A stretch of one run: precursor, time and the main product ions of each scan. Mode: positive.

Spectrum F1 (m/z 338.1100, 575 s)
(338.110 100)  (185.012 50)  (189.009 44)  (335.148 37)  (314.821 36)  (166.998 35)  (266.965 34)  (225.037 33)  (335.923 33)  (209.014 30)  (261.113 27)  (172.958 26)  (173.028 25)  (227.203 25)  (200.996 24)  (305.942 23)  (163.078 21)  (140.984 20)  (155.005 20)  (187.043 20)  (144.990 19)  (159.014 19)

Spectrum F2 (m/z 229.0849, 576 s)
(229.085 100)  (175.036 21)  (204.964 17)  (163.965 12)  (190.140 12)  (199.045 10)  (160.049 10)  (127.971 9)  (141.953 9)  (135.942 8)  (145.930 8)  (181.951 8)  (186.957 8)  (145.953 7)  (118.944 7)  (128.927 7)  (168.980 6)  (184.078 6)  (170.069 5)  (175.149 5)

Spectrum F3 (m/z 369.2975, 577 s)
(369.298 100)  (367.381 13)  (335.058 12)  (192.964 11)  (355.250 10)  (284.954 9)  (149.132 9)  (220.938 9)  (325.882 9)  (295.166 8)  (193.200 8)  (83.089 7)  (203.986 7)  (165.128 7)  (170.880 7)  (197.047 7)  (309.274 7)  (303.920 6)  (137.019 6)  (271.894 6)  (363.348 5)  (217.193 5)

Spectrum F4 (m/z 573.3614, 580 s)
(241.217 100)  (187.097 33)  (183.184 16)  (242.221 11)  (368.865 9)  (111.080 9)  (118.093 7)  (539.522 7)  (427.298 7)  (484.749 7)  (433.999 6)  (555.341 6)  (107.087 6)  (466.760 6)  (189.104 6)  (510.378 6)  (351.795 5)  (375.212 5)  (422.818 5)  (169.127 5)  (528.487 5)  (490.520 5)

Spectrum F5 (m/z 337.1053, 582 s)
(337.103 100)  (335.252 42)  (317.239 18)  (253.109 15)  (224.038 15)  (117.073 13)  (316.149 13)  (179.103 13)  (229.935 13)  (184.945 12)  (220.181 12)  (235.048 12)  (276.233 12)  (299.192 12)  (321.877 12)  (323.962 12)  (143.069 12)  (198.997 12)  (133.100 11)  (232.003 11)  (266.926 11)  (269.938 11)

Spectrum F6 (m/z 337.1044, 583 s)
(337.102 100)  (317.246 24)  (335.257 17)  (299.250 14)  (223.170 11)  (283.803 9)  (258.950 9)  (304.221 9)  (289.250 8)  (333.870 8)  (216.921 7)  (105.069 7)  (308.878 7)  (170.922 5)  (247.127 5)  (280.892 5)  (211.040 4)  (165.022 4)

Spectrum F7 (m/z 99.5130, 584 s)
(97.009 100)  (88.006 91)  (93.005 75)  (97.030 61)  (88.024 57)  (96.011 52)  (92.950 48)  (98.007 48)  (87.005 45)  (74.936 32)

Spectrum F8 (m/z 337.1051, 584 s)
(337.103 100)  (319.252 18)  (292.271 13)  (239.051 11)  (306.665 11)  (299.236 10)  (277.141 9)  (289.247 9)  (291.953 9)  (133.060 8)  (294.891 7)  (298.808 7)  (210.921 7)  (248.216 7)  (335.312 7)  (318.251 6)  (210.881 6)  (136.008 6)  (231.994 6)  (310.854 6)  (317.245 6)  (102.972 5)

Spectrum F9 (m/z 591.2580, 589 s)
(591.259 100)  (474.242 14)  (487.244 8)  (429.201 6)  (473.236 6)  (488.245 5)  (531.237 4)  (522.832 4)  (495.220 4)  (503.267 4)  (232.058 3)  (430.172 3)  (229.988 3)  (471.184 3)  (414.194 3)  (458.206 3)  (473.757 3)  (479.725 3)  (489.196 3)  (547.278 3)  (148.051 3)  (199.938 3)

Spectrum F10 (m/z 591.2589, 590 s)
(591.263 100)  (487.252 9)  (488.251 8)  (532.244 5)  (459.241 5)  (531.236 5)  (445.237 4)  (460.231 4)  (429.216 4)  (461.233 4)  (443.222 3)  (459.381 3)  (325.072 3)  (432.200 3)  (458.237 3)  (460.270 3)  (489.255 3)  (171.020 3)  (552.676 3)  (415.193 2)  (490.255 2)  (519.191 2)

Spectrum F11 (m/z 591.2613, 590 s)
(591.262 100)  (487.242 11)  (531.245 10)  (459.217 7)  (429.211 6)  (461.244 6)  (490.229 5)  (473.231 5)  (532.234 4)  (533.258 4)  (457.235 4)  (243.100 4)  (460.234 4)  (384.253 4)  (445.233 4)  (472.236 4)  (337.296 4)  (533.009 3)  (401.160 3)  (534.249 3)  (431.201 3)  (445.188 3)

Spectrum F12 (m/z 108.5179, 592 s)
(96.005 100)  (106.013 79)  (97.011 74)  (95.015 63)  (98.013 63)

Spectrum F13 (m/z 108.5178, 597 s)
(87.005 100)  (98.011 91)  (78.997 40)  (93.067 34)

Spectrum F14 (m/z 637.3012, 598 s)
(637.307 100)  (581.245 67)  (337.022 22)  (525.182 16)  (393.092 15)  (582.245 11)  (227.045 6)  (581.174 4)  (583.245 4)  (147.116 4)  (161.137 4)  (469.109 3)  (198.822 3)  (395.077 3)  (580.310 3)  (204.940 3)  (328.710 3)  (355.171 2)  (588.800 2)  (296.856 2)  (304.088 2)  (459.185 2)

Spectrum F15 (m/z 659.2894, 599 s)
(659.289 100)  (527.189 11)  (509.238 10)  (639.307 10)  (393.081 10)  (337.029 9)  (656.393 8)  (582.250 7)  (613.311 7)  (630.199 7)  (230.934 6)  (345.017 6)  (638.314 6)  (428.214 5)  (593.629 5)  (348.893 5)  (628.566 5)  (628.919 5)  (357.306 5)  (613.243 4)  (625.484 4)  (239.045 4)

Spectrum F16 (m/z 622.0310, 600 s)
(622.028 100)  (540.007 15)  (291.941 12)  (550.240 10)  (392.986 8)  (493.136 8)  (83.058 8)  (329.313 8)  (370.852 8)  (134.972 8)  (332.951 7)  (534.726 7)  (350.012 6)  (168.000 6)  (210.919 6)  (395.971 6)  (540.913 6)  (560.255 6)  (578.359 6)  (181.918 6)  (375.037 6)  (415.951 6)

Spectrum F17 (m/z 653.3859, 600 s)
(653.389 100)  (413.174 11)  (651.287 5)  (227.088 3)  (241.214 3)  (409.262 3)  (449.286 3)  (337.027 3)  (245.135 3)  (242.222 2)  (414.168 2)  (573.246 2)  (187.100 2)  (267.121 2)  (453.214 2)  (637.311 2)  (393.074 2)  (337.104 1)  (410.260 1)  (351.199 1)  (615.427 1)  (612.599 1)

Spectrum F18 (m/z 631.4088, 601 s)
(241.217 100)  (245.139 36)  (427.304 26)  (431.223 19)  (242.220 15)  (614.400 12)  (613.389 11)  (373.181 10)  (169.085 9)  (187.098 8)  (227.131 6)  (246.139 5)  (615.400 5)  (393.091 4)  (183.168 3)  (188.103 3)  (373.138 3)  (395.308 3)  (272.933 3)  (609.016 3)  (112.047 3)  (95.083 3)

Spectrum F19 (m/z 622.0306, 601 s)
(622.025 100)  (267.943 11)  (540.009 11)  (540.068 7)  (274.873 7)  (107.968 5)  (398.952 5)  (243.941 5)  (253.911 5)  (341.921 5)  (269.997 5)  (477.990 5)  (247.932 5)  (576.576 5)  (498.001 5)  (304.947 4)  (370.859 4)  (452.047 4)  (537.857 4)  (613.294 4)  (619.403 4)  (170.970 4)

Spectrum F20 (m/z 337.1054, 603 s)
(337.104 100)  (331.215 12)  (83.088 12)  (335.266 11)  (295.200 11)  (335.182 10)  (235.201 8)  (123.115 6)  (319.268 6)  (136.968 5)  (185.008 5)  (239.904 5)  (261.042 5)  (281.192 5)  (335.217 5)  (195.954 5)  (221.035 5)  (308.851 5)  (183.175 4)  (243.050 4)  (289.887 4)  (333.857 4)

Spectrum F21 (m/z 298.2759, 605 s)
(257.250 100)  (275.258 72)  (239.237 50)  (85.101 27)  (258.250 23)  (97.105 19)  (167.139 19)  (233.907 17)  (257.208 17)  (123.118 16)  (117.958 14)  (202.876 14)  (276.278 14)  (153.085 13)  (175.037 13)  (221.229 13)  (213.861 12)  (292.824 12)  (83.085 11)  (103.075 11)  (240.237 11)  (177.160 11)

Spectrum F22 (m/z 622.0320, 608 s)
(622.028 100)  (477.981 11)  (129.056 10)  (413.986 10)  (503.227 8)  (259.947 7)  (620.357 7)  (99.077 7)  (248.914 7)  (557.993 7)  (558.031 7)  (183.957 6)  (256.027 6)  (331.947 6)  (428.714 6)  (269.996 6)  (371.970 6)  (620.320 6)  (232.068 5)  (327.991 5)  (569.847 5)  (222.987 5)

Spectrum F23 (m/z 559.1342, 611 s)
(559.133 100)  (373.099 13)  (372.103 8)  (357.068 7)  (225.051 5)  (371.096 4)  (374.104 4)  (299.084 4)  (227.038 4)  (302.058 3)  (224.067 3)  (286.015 3)  (304.021 3)  (226.047 2)  (223.064 2)  (301.052 2)  (285.005 2)  (268.992 2)  (447.112 2)  (297.084 2)  (313.278 1)  (376.087 1)

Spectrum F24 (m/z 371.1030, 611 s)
(285.008 100)  (355.066 77)  (299.062 46)  (268.978 32)  (286.012 32)  (357.067 32)  (356.063 25)  (267.003 21)  (286.978 21)  (303.029 21)  (287.005 17)  (280.965 15)  (274.830 14)  (91.055 13)  (253.201 12)  (283.023 12)  (214.985 12)  (265.028 11)  (305.015 11)  (330.927 10)  (369.017 9)  (244.916 8)

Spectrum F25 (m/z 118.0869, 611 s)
(118.086 100)  (104.941 7)  (98.002 6)  (94.945 5)  (98.098 4)  (98.117 3)

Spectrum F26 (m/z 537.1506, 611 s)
(371.102 100)  (225.044 74)  (355.075 74)  (285.012 71)  (299.060 59)  (372.103 52)  (223.062 51)  (356.067 43)  (373.100 29)  (167.055 23)  (267.001 19)  (359.031 19)  (268.988 16)  (300.069 15)  (226.041 14)  (224.064 12)  (357.059 12)  (286.019 11)  (303.024 11)  (168.052 10)  (207.041 10)  (281.057 10)

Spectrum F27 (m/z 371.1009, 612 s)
(285.013 100)  (355.068 90)  (268.978 42)  (286.002 26)  (356.066 23)  (299.064 19)  (285.916 14)  (357.057 14)  (266.998 14)  (371.100 14)  (150.063 13)  (358.057 11)  (283.050 10)  (109.111 10)  (194.959 10)  (219.206 10)  (75.044 9)  (284.979 9)  (287.004 9)  (287.985 9)  (323.924 9)  (75.027 9)

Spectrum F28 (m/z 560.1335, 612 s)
(560.132 100)  (374.103 11)  (224.068 10)  (372.103 9)  (300.059 7)  (223.065 6)  (226.057 6)  (298.094 6)  (301.067 6)  (373.102 5)  (358.070 5)  (359.064 4)  (556.994 4)  (447.122 4)  (225.046 4)  (229.042 4)  (228.040 4)  (302.062 3)  (534.433 3)  (371.104 3)  (304.064 3)  (362.036 3)

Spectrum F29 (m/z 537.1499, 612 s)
(371.101 100)  (355.069 91)  (223.063 68)  (299.062 58)  (285.011 53)  (225.044 38)  (372.102 36)  (373.094 34)  (357.062 22)  (300.062 21)  (281.052 19)  (356.071 19)  (297.084 14)  (209.016 12)  (268.979 11)  (286.009 11)  (283.029 11)  (224.061 11)  (150.045 10)  (287.003 10)  (207.033 8)  (445.984 8)

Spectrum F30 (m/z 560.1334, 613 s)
(560.139 100)  (374.106 14)  (301.062 12)  (225.061 11)  (358.064 8)  (227.043 8)  (228.052 8)  (223.070 7)  (399.349 7)  (479.194 7)  (460.922 6)  (350.988 6)  (356.072 6)  (231.207 6)  (357.066 6)  (523.167 5)  (373.101 5)  (90.978 5)  (557.620 5)  (383.846 4)  (408.100 4)  (477.695 4)

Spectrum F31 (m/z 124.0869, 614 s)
(124.087 100)  (107.057 3)

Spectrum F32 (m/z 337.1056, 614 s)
(337.102 100)  (238.240 8)  (173.089 7)  (297.337 6)  (302.087 6)  (127.111 5)  (326.909 5)  (171.034 5)  (81.069 4)  (294.240 4)  (290.804 4)  (335.110 4)  (86.107 4)  (288.865 4)  (126.978 3)  (205.128 3)  (256.912 3)  (282.277 2)  (321.315 2)

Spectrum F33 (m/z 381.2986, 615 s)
(381.299 100)  (338.342 29)  (357.200 23)  (196.060 11)  (357.163 11)  (85.104 10)  (336.828 10)  (373.788 10)  (150.986 9)  (185.008 9)  (186.999 9)  (276.106 9)  (156.979 8)  (156.139 7)  (189.005 7)  (279.105 7)  (314.831 7)  (339.172 7)  (373.280 7)  (224.051 7)  (135.001 7)  (213.032 7)

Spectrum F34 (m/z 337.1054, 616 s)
(337.103 100)  (135.081 6)  (285.110 5)  (293.225 5)  (290.887 5)  (257.953 5)  (280.110 5)  (225.046 4)  (273.001 4)  (273.886 4)  (203.761 3)  (335.262 3)  (107.088 3)  (284.879 3)  (162.904 2)

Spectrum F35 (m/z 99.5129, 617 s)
(97.010 100)  (88.025 59)  (88.006 28)  (97.110 17)

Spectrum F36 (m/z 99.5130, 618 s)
(97.009 100)  (88.007 23)  (87.004 14)  (90.947 5)

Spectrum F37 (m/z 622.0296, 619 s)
(622.035 100)  (331.952 10)  (393.971 8)  (349.959 8)  (477.985 8)  (266.930 7)  (215.004 7)  (204.971 6)  (91.041 6)  (241.936 6)  (495.749 6)  (248.920 6)  (439.761 6)  (244.903 5)  (558.021 5)  (577.464 5)  (289.944 5)  (573.741 5)  (475.994 5)  (280.898 5)  (430.710 5)  (607.037 5)

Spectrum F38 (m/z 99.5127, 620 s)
(97.012 100)  (98.006 33)  (88.004 26)  (87.004 21)  (89.003 18)

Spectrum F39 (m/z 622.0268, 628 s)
(622.032 100)  (393.972 11)  (558.034 11)  (381.306 10)  (414.031 8)  (477.989 8)  (415.242 7)  (475.996 7)  (331.956 7)  (351.954 6)  (576.737 6)  (237.150 5)  (335.252 5)  (415.963 5)  (556.632 5)  (245.937 5)  (579.214 5)  (584.101 5)  (270.945 5)  (473.922 5)  (221.152 5)  (380.763 5)

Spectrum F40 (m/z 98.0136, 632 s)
(88.006 100)  (96.012 83)  (89.904 50)  (98.015 40)  (89.957 39)  (95.009 29)

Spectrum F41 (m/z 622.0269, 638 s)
(622.031 100)  (540.013 19)  (331.954 13)  (351.962 10)  (291.927 8)  (393.975 8)  (477.995 8)  (479.330 7)  (411.416 7)  (495.407 7)  (507.988 7)  (274.906 6)  (475.988 6)  (410.736 6)  (485.866 6)  (287.939 6)  (270.924 5)  (285.950 5)  (169.958 5)  (395.971 5)  (548.735 5)  (269.941 5)

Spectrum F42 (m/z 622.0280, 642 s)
(622.025 100)  (540.006 17)  (98.980 7)  (405.759 6)  (361.043 6)  (393.969 6)  (274.944 5)  (402.310 5)  (210.122 5)  (418.089 5)  (457.006 5)  (619.097 5)  (221.108 5)  (271.858 4)  (309.951 4)  (572.655 4)  (230.918 4)  (265.937 4)  (331.311 4)  (482.380 4)  (265.111 3)  (323.878 3)

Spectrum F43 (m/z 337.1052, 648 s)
(337.104 100)  (168.178 10)  (319.286 10)  (240.228 9)  (329.881 7)  (335.207 7)  (257.268 7)  (305.852 7)  (320.306 7)  (198.220 6)  (212.169 6)  (324.704 6)  (302.920 6)  (316.813 6)  (83.083 6)  (197.137 5)  (254.793 5)  (143.976 5)  (274.911 5)  (335.298 5)  (183.002 4)  (332.815 4)

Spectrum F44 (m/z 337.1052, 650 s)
(337.108 100)  (326.930 14)  (305.866 12)  (275.950 10)  (271.873 9)  (242.866 8)  (308.879 8)  (167.000 7)  (296.324 7)  (219.258 6)  (329.096 6)  (321.309 5)

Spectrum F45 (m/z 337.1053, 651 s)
(337.105 100)  (226.256 13)  (125.129 10)  (236.868 10)  (239.807 10)  (311.067 10)  (97.066 7)  (171.883 7)  (214.862 5)  (296.330 5)

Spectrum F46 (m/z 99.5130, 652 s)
(97.011 100)  (88.004 69)  (79.002 42)

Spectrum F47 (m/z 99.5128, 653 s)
(97.010 100)  (88.005 54)  (92.948 13)  (97.099 8)  (82.030 7)

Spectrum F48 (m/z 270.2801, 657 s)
(270.277 100)  (252.257 10)  (84.081 10)  (258.126 6)  (97.099 6)  (229.207 5)  (220.042 5)  (131.076 4)  (187.981 4)  (139.150 4)  (228.233 4)  (248.914 4)  (254.234 4)  (186.879 3)  (111.108 3)  (186.032 3)

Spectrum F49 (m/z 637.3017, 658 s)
(637.298 100)  (619.297 80)  (559.270 51)  (560.276 44)  (587.265 19)  (561.273 14)  (620.291 14)  (635.285 11)  (488.228 10)  (462.192 9)  (485.243 9)  (429.206 9)  (265.804 9)  (339.102 8)  (461.219 8)  (179.116 8)  (477.225 8)  (476.221 8)  (544.695 8)  (588.256 8)  (472.227 8)  (443.222 7)

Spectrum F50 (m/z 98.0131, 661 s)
(98.014 100)  (88.004 45)

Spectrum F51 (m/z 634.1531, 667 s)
(634.150 100)  (375.098 11)  (301.064 10)  (374.106 10)  (357.074 9)  (225.067 9)  (225.046 8)  (373.110 8)  (372.101 6)  (168.055 6)  (371.107 6)  (223.065 5)  (358.069 5)  (430.084 5)  (356.065 4)  (303.016 4)  (359.060 4)  (224.069 4)  (449.115 4)  (301.190 4)  (561.968 4)  (299.059 4)

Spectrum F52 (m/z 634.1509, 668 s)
(634.154 100)  (373.093 12)  (301.064 9)  (223.063 9)  (374.102 8)  (448.116 8)  (358.068 7)  (225.039 7)  (371.101 7)  (357.068 6)  (227.041 6)  (300.077 6)  (356.074 6)  (302.068 5)  (225.058 5)  (271.992 4)  (375.101 4)  (372.100 4)  (224.060 4)  (432.070 3)  (228.041 3)  (299.063 3)

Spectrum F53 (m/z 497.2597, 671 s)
(335.153 100)  (189.005 53)  (332.156 48)  (479.296 25)  (225.041 21)  (174.989 20)  (337.152 19)  (245.042 18)  (243.051 17)  (279.088 17)  (495.759 15)  (173.133 15)  (127.037 14)  (107.077 13)  (335.258 13)  (109.104 12)  (227.051 12)  (333.121 11)  (339.029 11)  (299.201 11)  (91.038 11)  (307.122 11)

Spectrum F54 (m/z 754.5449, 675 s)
(754.546 100)  (184.074 7)  (751.509 2)  (339.205 2)  (278.025 2)  (500.323 1)  (501.039 1)  (335.260 1)  (500.011 1)  (712.662 1)  (728.618 1)  (752.490 1)  (499.602 1)  (213.005 1)  (170.035 1)  (681.470 1)  (91.053 1)  (485.803 1)  (565.315 1)  (589.629 1)  (592.448 1)  (593.519 1)

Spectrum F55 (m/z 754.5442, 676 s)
(754.547 100)  (184.072 12)  (709.395 2)  (427.026 2)  (319.004 2)  (517.433 2)  (655.839 2)  (335.147 1)  (405.827 1)  (165.164 1)  (95.009 1)  (205.021 1)  (699.202 1)  (500.316 1)  (566.845 1)  (619.161 1)  (661.593 1)  (132.987 1)  (331.751 1)  (80.947 1)  (255.158 1)  (387.233 1)

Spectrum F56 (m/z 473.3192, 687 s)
(361.194 100)  (473.316 84)  (305.131 63)  (417.259 58)  (249.070 46)  (362.199 18)  (306.134 8)  (170.149 8)  (306.889 7)  (107.087 7)  (471.332 7)  (418.261 6)  (163.101 6)  (211.929 6)  (279.312 6)  (291.698 6)  (303.769 6)  (345.344 5)  (417.198 5)  (99.042 5)  (243.278 5)  (362.310 5)

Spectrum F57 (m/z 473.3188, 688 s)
(361.192 100)  (473.315 100)  (249.067 43)  (417.254 35)  (305.131 29)  (362.198 17)  (250.073 12)  (451.780 9)  (173.036 9)  (314.157 8)  (334.816 8)  (221.245 8)  (407.746 8)  (419.277 7)  (352.160 6)  (418.079 6)  (117.958 6)  (432.771 6)  (297.340 5)  (453.741 5)  (184.891 5)  (420.220 5)

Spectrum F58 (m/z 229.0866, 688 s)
(145.961 100)  (175.046 95)  (187.089 41)  (163.969 39)  (201.092 39)  (186.974 37)  (118.968 36)  (121.973 36)  (181.973 36)  (143.993 34)  (211.118 34)  (205.980 29)

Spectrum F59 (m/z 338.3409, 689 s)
(338.338 100)  (83.085 22)  (333.863 17)  (129.089 13)  (205.193 12)  (290.873 10)  (336.256 10)  (157.119 9)  (322.324 9)  (332.863 9)  (81.069 9)  (240.993 9)  (158.967 9)  (184.883 9)  (190.999 9)

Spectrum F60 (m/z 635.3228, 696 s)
(635.322 100)  (561.291 15)  (563.299 11)  (533.258 8)  (432.230 6)  (447.218 5)  (564.299 5)  (535.278 4)  (433.244 4)  (418.208 4)  (519.270 4)  (564.272 4)  (446.762 4)  (461.230 4)  (446.211 4)  (448.219 4)  (431.197 3)  (138.068 3)  (562.274 3)  (518.258 3)  (547.657 3)  (340.189 3)

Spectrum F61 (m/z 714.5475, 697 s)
(262.254 100)  (696.541 61)  (534.490 51)  (697.540 26)  (516.475 21)  (535.491 17)  (263.254 17)  (280.265 10)  (250.254 9)  (518.500 9)  (552.497 9)  (504.482 8)  (517.479 8)  (233.229 7)  (272.267 4)  (177.164 4)  (696.480 4)  (264.269 3)  (519.490 3)  (281.255 3)  (245.222 3)  (698.533 3)

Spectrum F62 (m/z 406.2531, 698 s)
(394.747 100)  (385.741 77)  (395.747 43)  (395.242 32)  (396.247 29)  (387.237 26)  (386.235 25)  (145.047 25)  (386.741 24)  (384.249 23)  (262.250 23)  (127.041 18)  (85.029 17)  (384.736 17)  (383.890 16)  (385.940 15)  (387.744 15)  (107.085 13)  (170.964 13)  (268.033 13)  (296.711 13)  (325.993 13)

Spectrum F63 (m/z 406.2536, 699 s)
(394.741 100)  (385.741 74)  (386.236 62)  (386.746 61)  (395.259 35)  (145.050 33)  (395.741 27)  (85.030 23)  (186.051 22)  (181.053 21)  (192.017 19)  (385.781 18)  (395.697 18)  (395.880 17)  (377.209 17)  (244.055 16)  (249.067 15)  (376.718 14)  (97.102 14)  (169.035 13)  (299.119 13)  (137.008 13)

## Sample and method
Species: Citrus sinensis
Acquired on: maXis 4G
Preparation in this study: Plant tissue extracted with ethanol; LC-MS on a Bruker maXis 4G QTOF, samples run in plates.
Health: Unclassified
Material: Budwood
Genotype: rootstock: Swingle
Strain: Valencia
Hlb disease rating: 2.5
Study: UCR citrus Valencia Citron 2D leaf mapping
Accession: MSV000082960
